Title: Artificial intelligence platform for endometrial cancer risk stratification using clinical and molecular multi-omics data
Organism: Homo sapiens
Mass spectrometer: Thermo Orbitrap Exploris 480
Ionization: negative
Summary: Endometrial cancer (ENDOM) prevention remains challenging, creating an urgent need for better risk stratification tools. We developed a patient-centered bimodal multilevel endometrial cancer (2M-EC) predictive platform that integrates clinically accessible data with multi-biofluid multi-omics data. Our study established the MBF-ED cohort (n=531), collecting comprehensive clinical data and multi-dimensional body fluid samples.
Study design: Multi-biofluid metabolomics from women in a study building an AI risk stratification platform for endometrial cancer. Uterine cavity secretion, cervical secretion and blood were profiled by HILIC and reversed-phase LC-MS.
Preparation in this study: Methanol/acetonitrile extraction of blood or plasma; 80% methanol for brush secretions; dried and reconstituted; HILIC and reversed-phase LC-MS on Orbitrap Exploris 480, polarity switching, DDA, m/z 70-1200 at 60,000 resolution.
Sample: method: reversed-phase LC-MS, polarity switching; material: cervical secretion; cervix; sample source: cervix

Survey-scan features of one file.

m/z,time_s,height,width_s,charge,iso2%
310.817,42,1.5e6,3,-,-
472.826,42,1.5e6,3,-,-
239.077,42,1.5e6,3,-,-
612.787,42,1.4e6,3,-,-
334.861,42,1.4e6,3,-,-
494.873,42,1.3e6,3,-,-
670.746,42,1.3e6,3,-,-
552.832,42,1.3e6,3,-,-
454.855,42,1.2e6,3,-,-
512.813,42,1.1e6,3,-,-
212.021,42,9.4e5,3,-,-
231.063,42,8.4e5,3,-,-
696.788,42,8.2e5,3,-,-
274.905,42,7.8e5,3,-,-
272.908,42,7.5e5,3,-,-
255.108,42,7.2e5,5,-,-
439.842,42,6.1e5,2,-,-
192.988,42,4.8e5,8,-,-
145.999,42,3.0e6,3,-,-
173.104,42,2.4e6,4,-,-
452.020,42,2.4e6,3,-,-
334.050,42,2.2e6,3,-,-
370.017,42,2.2e6,3,-,-
205.017,42,1.7e6,3,-,-
403.931,42,1.7e6,3,-,-
131.983,42,1.6e6,4,-,-
381.883,42,1.5e6,3,-,-
251.032,42,1.4e6,3,-,-
427.975,42,1.4e6,3,-,-
292.059,42,1.3e6,3,-,-
288.014,42,1.3e6,3,-,-
147.996,42,1.3e6,3,-,-
379.886,42,1.3e6,3,-,-
345.972,42,1.3e6,3,-,-
163.991,42,1.2e6,3,-,-
321.928,42,1.1e6,3,-,-
405.928,42,1.0e6,3,-,-
485.934,42,7.3e5,3,-,-
189.005,42,6.9e5,4,-,-
461.889,42,6.3e5,3,-,-
